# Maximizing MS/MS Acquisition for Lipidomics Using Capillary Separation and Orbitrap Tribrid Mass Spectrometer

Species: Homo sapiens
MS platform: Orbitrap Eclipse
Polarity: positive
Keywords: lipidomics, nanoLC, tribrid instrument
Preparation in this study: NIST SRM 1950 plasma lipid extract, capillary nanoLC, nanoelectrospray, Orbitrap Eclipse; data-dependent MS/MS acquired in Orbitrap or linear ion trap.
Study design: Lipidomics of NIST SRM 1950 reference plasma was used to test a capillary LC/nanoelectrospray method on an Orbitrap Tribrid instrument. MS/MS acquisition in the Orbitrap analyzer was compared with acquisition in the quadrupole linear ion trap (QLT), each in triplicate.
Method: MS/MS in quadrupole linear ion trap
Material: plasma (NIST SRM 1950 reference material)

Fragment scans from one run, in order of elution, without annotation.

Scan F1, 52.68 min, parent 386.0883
strong (>30%): 222.0771 225.0860 226.0390 239.1580 240.0440 357.6950
medium (5-30%): 73.0151 74.0660 91.0650 148.9550 166.9080 221.0070 296.0081 300.0930

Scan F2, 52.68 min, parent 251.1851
strong (>30%): 57.0070 59.0040 59.9730 102.1100 149.9740 196.0800 234.1270 235.0950
medium (5-30%): 88.0670 101.0851 148.8360 191.0190 192.1110 224.2510

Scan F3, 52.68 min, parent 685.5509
strong (>30%): 358.8571 570.5900
medium (5-30%): 91.0590 95.0170 240.1890 299.0890 299.9570 353.2301 356.0400 359.3551 359.9991 429.2400 430.2831 448.0110

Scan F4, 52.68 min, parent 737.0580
strong (>30%): 102.0500 184.0811
medium (5-30%): 386.9940 511.8180 512.4741 513.0161 527.7290 528.1640 552.3360 554.9260 555.3090 555.9440 615.9921 721.0411

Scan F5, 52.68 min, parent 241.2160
strong (>30%): 54.9351 57.0210 69.0960 83.0660 105.0820 223.0750
medium (5-30%): 71.0750 72.9820 91.0781 124.9690 159.0160 181.0630 185.1211 213.0740

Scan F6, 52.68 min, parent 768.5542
strong (>30%): 183.9931
medium (5-30%): 341.2371 627.5781
weak (<5%): 185.1331 495.5391

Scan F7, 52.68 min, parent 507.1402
strong (>30%): 88.0740 123.0460 353.9130 423.8730
medium (5-30%): 189.8800 225.0931 320.7380 367.6640 367.9720 382.1340 396.0731 412.2190 479.7201 486.3541

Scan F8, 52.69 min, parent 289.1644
strong (>30%): 57.0030 99.0560 121.0520 228.9731
medium (5-30%): 54.9070 69.0750 73.0270 81.0650 88.0590 135.0870 160.9751 185.1801 191.0410 230.8711

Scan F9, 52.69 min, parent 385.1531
strong (>30%): 111.0340 129.0130 147.0650
medium (5-30%): 57.0160 70.9650 72.9471 100.9880 167.9601 227.1001 228.0741 240.1581 241.0081 300.9920 354.9671

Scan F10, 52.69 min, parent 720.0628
strong (>30%): 397.8681 403.7951 426.6710 472.8990 497.8660 500.6860 511.9780 514.8220 524.6951 525.8530 526.9120 553.9140 567.6611 656.3060

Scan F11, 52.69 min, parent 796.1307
strong (>30%): 184.0681 510.8701 525.9320 553.0430 585.0071
medium (5-30%): 103.1030 368.1960 384.8350 426.7600 427.1920 442.0190 468.8800 483.8410 777.7250

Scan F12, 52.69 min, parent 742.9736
strong (>30%): 426.7430 453.7940 468.8990 495.7520 510.7161 524.9400 537.8020 538.1381 619.7750 742.9810
medium (5-30%): 411.9160 426.3830 509.8371 511.1461

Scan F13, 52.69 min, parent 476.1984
strong (>30%): 88.0420 141.9541 223.0910 224.1231 224.9710 225.9061 227.1690 239.0310 240.1241 241.1290 242.0860 300.9090 301.9950 372.0460

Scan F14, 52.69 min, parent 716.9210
strong (>30%): 385.7300 427.8540 442.7460 469.8850 511.8720 515.7920 522.8430 543.8801 564.9051 579.6730 579.9820
medium (5-30%): 357.6790 401.7890 441.7141

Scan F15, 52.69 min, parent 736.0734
strong (>30%): 102.0810
medium (5-30%): 73.9750 88.1100 425.6960 467.8980 509.8890 510.2380 525.0960 551.9770 584.0720 726.9180
weak (<5%): 383.9651 474.1481 509.0431

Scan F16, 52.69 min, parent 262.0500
strong (>30%): 99.0280 177.9980
medium (5-30%): 56.9610 66.9910 121.0600 125.0260 151.2000 159.8920 190.0200 191.8911 215.2451 217.8970 219.0750 220.0730

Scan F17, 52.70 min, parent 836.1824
strong (>30%): 184.0101 357.1810 550.9370
medium (5-30%): 86.0340 148.9160 355.1530 356.0110 358.0220 359.9890 371.0121 426.3660 440.7460 508.8500 582.9480

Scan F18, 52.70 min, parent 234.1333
strong (>30%): 56.9991 179.1320
medium (5-30%): 101.0230 123.0361
weak (<5%): 94.9800 217.1880

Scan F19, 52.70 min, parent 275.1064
strong (>30%): 105.0611 197.1470
medium (5-30%): 56.9791 70.9830 107.1310 121.0150 146.9450 149.0190 163.2080 201.1090 216.9290 233.2260 256.9150 257.3161

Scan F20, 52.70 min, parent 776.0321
strong (>30%): 88.1070 102.0720 428.7000 429.8230 471.8730 486.9631 514.0090 516.8540 517.7140 545.5781 546.0480 581.9400 595.1150 718.8930

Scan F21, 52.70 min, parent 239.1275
strong (>30%): 91.0571 221.0620
medium (5-30%): 56.9620 71.0180 73.0250 81.0481 89.0420 93.0080 95.0270 105.0200 109.1391 123.0850 133.0660 196.9630

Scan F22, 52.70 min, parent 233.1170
strong (>30%): 56.9451 109.1020 149.0470 176.9900 214.9720
medium (5-30%): 58.9800 93.0250 107.0870 145.0381 146.8980 158.9650 163.0931 173.0470 191.1250

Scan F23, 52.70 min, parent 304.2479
strong (>30%): 68.9520 111.0860
medium (5-30%): 80.9751 83.1020 99.0881 112.9911 199.1440 215.2050 304.2480
weak (<5%): 73.0471 89.0801 143.0560 286.0300

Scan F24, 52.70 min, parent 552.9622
strong (>30%): 221.0661 223.1370 239.0540 355.6711 425.8391 467.8640 509.9051
medium (5-30%): 225.0130 227.0711 240.0980 240.9600 295.0941 301.0560 371.1480

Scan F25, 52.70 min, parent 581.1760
strong (>30%): 197.0200 381.9060 412.1730 423.7931 465.9050 507.7480
medium (5-30%): 101.9501 123.0691 197.9870 353.7790 411.0070 411.3390 466.5101 482.2290

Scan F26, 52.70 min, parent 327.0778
strong (>30%): 221.0550 225.0250 239.0811
medium (5-30%): 56.9370 72.8870 89.9370 91.0420 99.0150 154.0180 227.1390
weak (<5%): 102.1251

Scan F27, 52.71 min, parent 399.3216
strong (>30%): 57.0211 101.0311 111.1300 199.0840 371.6750
medium (5-30%): 54.9180 71.0241 83.0451 85.0230 88.0610 129.0470 142.8931 298.9930 358.0260

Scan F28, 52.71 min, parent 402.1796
strong (>30%): 71.0781 149.0330 222.8530 225.1580 226.0490 227.1200 240.1110 240.9880 297.0460 298.1501 299.9611 387.2550
medium (5-30%): 91.0080 228.1280

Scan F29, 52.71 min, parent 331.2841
strong (>30%): 98.9781 331.2881
medium (5-30%): 54.9380 56.9780 68.9990 71.0570 81.0320 91.0590 95.1120 108.0910 109.0620 224.0621 242.1740 313.1511

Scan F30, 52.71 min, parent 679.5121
strong (>30%): 209.1090 661.4800
medium (5-30%): 345.0080 387.9480 435.4901 444.0141 512.6921 514.4420 518.5150 528.9370 530.0461 592.4110 619.1420 662.2650

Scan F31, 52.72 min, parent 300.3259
strong (>30%): 56.9830 68.9340 70.9430 86.0171 95.0630 239.9321 282.2290
medium (5-30%): 85.1011 88.9280 99.1040 122.9900 227.2331 281.7820 284.2031

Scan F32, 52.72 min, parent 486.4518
strong (>30%): 58.9230 59.9141 102.0870 358.8600
medium (5-30%): 142.9551 264.8950 356.8401 374.3280 374.9931 382.3180 402.8210 416.9971 430.8951 445.1440

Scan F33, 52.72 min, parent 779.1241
strong (>30%): 88.1101 102.0970 402.7570 403.7440 444.7610 445.7421 470.7170 472.1090 513.7571 545.7090 549.9200 581.9781 594.8160 718.9421

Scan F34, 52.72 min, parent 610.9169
strong (>30%): 355.0391 356.0251
medium (5-30%): 72.9731 149.0220 221.1510 239.0970 239.8940 284.9650 285.9091 300.0701 379.2220 400.8540 426.7341 577.9410

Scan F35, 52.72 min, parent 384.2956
strong (>30%): 58.9230 102.0560 117.0210 338.3070 356.6980
medium (5-30%): 70.9240 85.0250 110.9910 122.9271 196.9931 212.8991 321.1290 328.1261 357.2240

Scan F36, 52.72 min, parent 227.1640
strong (>30%): 54.9941 83.0751
medium (5-30%): 73.0240

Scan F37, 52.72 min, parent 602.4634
strong (>30%): 102.1300 412.4951 454.7880
medium (5-30%): 81.1141 81.9430 96.9910 397.3820 400.2681 412.9441 427.6570 479.8130 511.7310 544.4261 584.6301

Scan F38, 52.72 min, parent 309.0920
strong (>30%): 59.0550
medium (5-30%): 57.0381 117.0810 123.0010

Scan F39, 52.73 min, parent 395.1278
strong (>30%): 56.9811 121.0230 135.0260 148.9190 197.0741 224.9770 301.0771 317.1121 333.2100 335.1860
medium (5-30%): 59.0450 88.0321 104.9950 340.8780

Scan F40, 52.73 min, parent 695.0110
strong (>30%): 221.1111 225.0630 239.0980 298.9850 368.9960
medium (5-30%): 149.0011 167.0100 227.1530 294.9441 295.2600 369.3421 513.9000 555.9800 587.9451

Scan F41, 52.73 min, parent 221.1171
strong (>30%): 73.0270 74.0370 91.0091 92.1000
medium (5-30%): 74.8920 87.0060 88.1140 138.1210
weak (<5%): 60.9090 92.9120 136.9860 148.1670 165.9661 179.9180

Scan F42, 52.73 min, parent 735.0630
strong (>30%): 74.0341 382.7361 466.7250 469.9160 508.7751 509.0940 523.8311 524.1630 550.8730
medium (5-30%): 183.9850 354.8670 481.7670 484.7500 551.2680

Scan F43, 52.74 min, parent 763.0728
strong (>30%): 102.0760
medium (5-30%): 103.0150 130.1410 149.0871 184.1610 268.1140 286.3000 427.0090 430.0510 485.4720 637.5020 653.1011 680.9660 683.6240

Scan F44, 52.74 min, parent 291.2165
strong (>30%): 56.9990 121.0110 197.0430
medium (5-30%): 58.9540 80.9660 85.1200 98.9641 105.0610 127.0580 213.1670 216.8261 231.1320 259.1091 273.1161

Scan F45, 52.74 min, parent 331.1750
strong (>30%): 98.9731
medium (5-30%): 54.9721 56.9410 81.0440 83.0971 85.0420 91.0250 92.0981 95.0030 108.0151 123.0740 148.9390 174.9970 313.0950

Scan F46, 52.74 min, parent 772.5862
strong (>30%): 184.1151
medium (5-30%): 86.0160 149.0680 167.0621 221.0820 225.0240 239.0640 295.1080 298.9260 299.2900 369.0031
weak (<5%): 90.9741 355.1470

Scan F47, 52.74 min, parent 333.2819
strong (>30%): 57.0220 84.9300 88.0750 95.0730 96.9650 119.0370 121.0420 123.0230 133.0340 149.0330 197.0060 291.0620 315.2690
medium (5-30%): 163.1450

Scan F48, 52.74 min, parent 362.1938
strong (>30%): 57.0470 88.0520 98.9831 128.9560 134.9860 232.0910 320.0021 327.3091 334.0900 343.9141 345.0840
medium (5-30%): 102.0930 188.8500 239.0090

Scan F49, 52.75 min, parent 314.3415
strong (>30%): 54.9821 91.0380 92.0380 148.9790 225.1030
medium (5-30%): 56.9971 81.0141 99.0490 150.0121 226.1700

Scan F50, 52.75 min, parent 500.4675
strong (>30%): 74.0200
medium (5-30%): 58.9840 59.9891 117.1130 123.1610 149.0281 284.7290 333.1300 334.8941 389.9370 393.2890 395.3720 441.1130 442.3600

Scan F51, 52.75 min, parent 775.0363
strong (>30%): 315.2930 425.8130 467.7730 509.8210
medium (5-30%): 221.2510 355.9831 383.6971 466.8560 540.7160 541.7740 542.2530 577.8760 636.9550 715.1440

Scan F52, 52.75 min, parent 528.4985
strong (>30%): 102.0971
medium (5-30%): 104.1211 184.0251

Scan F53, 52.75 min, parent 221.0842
strong (>30%): 149.0000
medium (5-30%): 44.9580 73.0070 75.0471 91.0431 177.0191 208.8921
weak (<5%): 57.0840 107.0560 121.0650

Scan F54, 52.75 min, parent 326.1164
strong (>30%): 241.9841 326.1150
medium (5-30%): 56.9440 58.9251 88.0540 120.9280 164.9020 183.0800
weak (<5%): 71.0801 94.9660

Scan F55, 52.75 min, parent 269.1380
strong (>30%): 56.9400 99.1200 99.9760
medium (5-30%): 57.9940 69.0120 71.0640 83.0510 88.0600 95.0450 121.0261 153.9110 158.0500 209.8981 228.0780

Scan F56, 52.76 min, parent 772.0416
strong (>30%): 149.0421 167.0040 184.0921 220.9800 224.9790 239.1590 295.0930 299.0081
medium (5-30%): 226.8940 350.1091 369.2821 443.2310 522.8630 587.9431

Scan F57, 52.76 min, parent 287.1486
strong (>30%): 56.9600 69.0530 98.9611 111.0330 161.1120 269.0890
medium (5-30%): 80.9480 109.0770 122.9640 146.9751 149.1590 213.0160 227.0641 259.1880

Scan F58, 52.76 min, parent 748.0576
strong (>30%): 88.0591
medium (5-30%): 84.9711 102.0250 328.1420 354.7400 356.7280 527.7400 542.8411 555.1021 576.7550 618.7720 624.9191 664.0411 730.4640

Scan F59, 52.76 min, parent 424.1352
strong (>30%): 87.9890 89.0270 102.0960 132.9850 352.0930 354.0571 355.6720 381.9980
medium (5-30%): 125.1531 260.2410 283.1040 351.6620 352.7680 364.1370

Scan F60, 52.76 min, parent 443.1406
strong (>30%): 203.0950
medium (5-30%): 71.1021 139.1171 185.1320
weak (<5%): 121.0780

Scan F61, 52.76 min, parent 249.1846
strong (>30%): 57.0470 79.0951 81.0591 99.0160 101.0460 194.2020 232.1910
medium (5-30%): 59.0601 83.1121 119.0321 123.0841 133.0770 166.1410 175.9991

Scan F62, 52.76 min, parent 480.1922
strong (>30%): 88.0500 102.0890 142.0060 167.0770 223.1701 225.0400 227.1000 241.1330 283.0321 296.9840 298.9940 339.3491 356.9840 367.8120

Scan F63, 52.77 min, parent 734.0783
strong (>30%): 74.1070 88.0610 184.1991 284.2480 423.9510 549.9380 564.0010 691.5220
medium (5-30%): 277.2161 356.9040 382.1030 480.8650 511.0261 650.5850

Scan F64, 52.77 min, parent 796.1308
strong (>30%): 102.0521
medium (5-30%): 103.1411 183.9651 224.8150 277.1370 357.1251 414.8981 429.9871 431.0311 513.7820 579.7111 587.7260 679.2231
weak (<5%): 528.5771

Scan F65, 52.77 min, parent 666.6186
strong (>30%): 369.3630
medium (5-30%): 135.1770 147.1070 161.1020 243.2000
weak (<5%): 175.0740

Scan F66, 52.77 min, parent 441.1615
strong (>30%): 99.0601 352.1000
medium (5-30%): 102.0490 354.8250 356.6940 357.1820 371.0480
weak (<5%): 398.8160

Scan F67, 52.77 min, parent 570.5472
strong (>30%): 66.9241 69.0021 81.0480 83.0000 85.0891 95.0740 97.1330 111.0950 121.0420 123.0580 133.1071 135.0920 225.1520
medium (5-30%): 89.0441

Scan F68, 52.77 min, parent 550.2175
strong (>30%): 384.7770 426.8411 468.9181
medium (5-30%): 221.1110 239.1131 240.1490 241.2140 356.9141 383.7450 510.9070
weak (<5%): 227.0451 300.0310 371.9990

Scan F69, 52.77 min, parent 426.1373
strong (>30%): 355.7640
medium (5-30%): 85.0601 101.0560 228.9411 271.0670 349.1460 383.4710 383.8880
weak (<5%): 88.0740 384.3500

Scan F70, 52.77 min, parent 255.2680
strong (>30%): 54.9800 56.9201 69.0760 83.1181 97.0110 134.9860
medium (5-30%): 70.9660 95.0710 107.0530 109.0301 123.1290 142.1390 167.0360 213.1090

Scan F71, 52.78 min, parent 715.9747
strong (>30%): 384.7491 426.8560 441.7740 468.8860 483.8510 510.9300 542.9340 578.8310
medium (5-30%): 399.9070 511.3470 514.9650 521.8010 563.8710 606.1120

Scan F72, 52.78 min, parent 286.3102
strong (>30%): 56.9600
medium (5-30%): 54.9670 68.9890 70.0210 71.0140 83.0790 94.9341 121.0360 142.9420 153.1530 213.0560 215.2030 244.0950 268.2650

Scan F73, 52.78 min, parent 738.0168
strong (>30%): 102.1030 511.9630
medium (5-30%): 183.8690 385.7671 428.0421 442.7440 469.7791 526.5290 527.0211 553.0201 553.6990 554.0511 558.8280 720.1610

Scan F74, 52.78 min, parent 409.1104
strong (>30%): 228.9270 270.9460
medium (5-30%): 56.9871 95.1090 102.1050 121.0410 271.3210 289.1840 349.0540 352.6811 353.1080 354.6960 356.3610 380.7680

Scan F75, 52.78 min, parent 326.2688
strong (>30%): 58.9641 242.0480
medium (5-30%): 56.9631 71.0801 85.0360 88.9400 102.0000 116.9061 120.9250 165.0830 183.0290 284.0660

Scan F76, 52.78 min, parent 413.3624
strong (>30%): 102.0880 357.8110
medium (5-30%): 56.9600 58.9610 70.9710 74.0051 85.0651 87.9500 101.1271 111.0160 114.9641 129.0731 175.0880 355.8081

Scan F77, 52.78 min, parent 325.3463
strong (>30%): 56.9831 71.0201 97.0760
medium (5-30%): 54.9510 68.9671 80.9520 85.0740 107.0871 109.0420 111.0900 122.9771 149.0840 265.0570 307.2591

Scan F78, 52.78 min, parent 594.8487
strong (>30%): 356.6670 400.3580 400.8690 429.1111 442.9041 443.3080 443.8871 456.9311 470.5650 470.9240 484.8520 512.7211 513.2451 577.2070

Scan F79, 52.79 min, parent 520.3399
strong (>30%): 102.0831 184.0180
medium (5-30%): 88.0580 104.0910 299.1220 299.9490 502.5540

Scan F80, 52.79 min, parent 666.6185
strong (>30%): 369.3160
medium (5-30%): 102.0511 135.1230 147.0010 161.0950 175.2160 203.0530 215.1751 233.2250 287.1570 370.2440 371.3730 601.7180 650.7440

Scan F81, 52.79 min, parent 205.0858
strong (>30%): 114.9081 149.9641 159.8140
medium (5-30%): 108.1081 118.9600 121.9810 123.1110 124.1000 133.0980 145.1320 149.0541 164.0081 178.0600 187.9871

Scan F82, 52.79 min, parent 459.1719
strong (>30%): 148.8981 159.0130 166.9720 221.0451 222.1451 224.9530 226.1121 239.1380 239.9400 298.9700 299.6920 300.0610
medium (5-30%): 149.9070 296.1120

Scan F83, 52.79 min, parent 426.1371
strong (>30%): 139.0730 203.0571
medium (5-30%): 57.0140 121.1310 185.1691 356.6971

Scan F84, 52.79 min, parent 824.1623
strong (>30%): 88.0630 552.9190 584.8931
medium (5-30%): 184.1741 201.1300 250.2100 426.9100 468.9980 510.7581 525.6780 526.0040 549.3370 607.2360 658.0030

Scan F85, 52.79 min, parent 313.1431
strong (>30%): 54.9770 57.0060 71.0750 81.0161 91.0680 92.0011 97.0601 121.1001 139.0611 149.0240 203.1190 225.0690 226.1020 226.9960

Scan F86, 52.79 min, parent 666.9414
strong (>30%): 369.3590
medium (5-30%): 95.0790 109.0661 135.1530 147.0950 161.1610 203.0791 243.1720 416.8110 459.0341 500.7520 515.9070 542.8521 624.9490

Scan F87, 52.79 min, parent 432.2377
strong (>30%): 119.1561
medium (5-30%): 73.9280 91.0831 99.0790 102.0890 135.1340 146.9481 280.9880 362.0120
weak (<5%): 110.8990 129.0170 177.0871 362.3900 415.3590

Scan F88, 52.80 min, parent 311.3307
strong (>30%): 221.1060 225.0421 238.9541
medium (5-30%): 57.0140 73.0051 91.0540 227.1620
weak (<5%): 83.0510 238.1990

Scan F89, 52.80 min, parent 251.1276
strong (>30%): 58.9931
medium (5-30%): 56.9440 95.1180 99.0050 120.0311 148.9720 153.0630 233.0540
weak (<5%): 162.9830 174.9310 191.1591 195.1700

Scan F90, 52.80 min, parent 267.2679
strong (>30%): 56.9400 96.9931 109.0831
medium (5-30%): 69.0870 71.0261 95.0440 98.9800 102.0271 119.1131 123.0800 133.0100 137.0810 149.1091 249.0750

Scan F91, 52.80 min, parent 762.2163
strong (>30%): 184.0770
medium (5-30%): 185.0491 186.0541
weak (<5%): 300.8290 620.8710
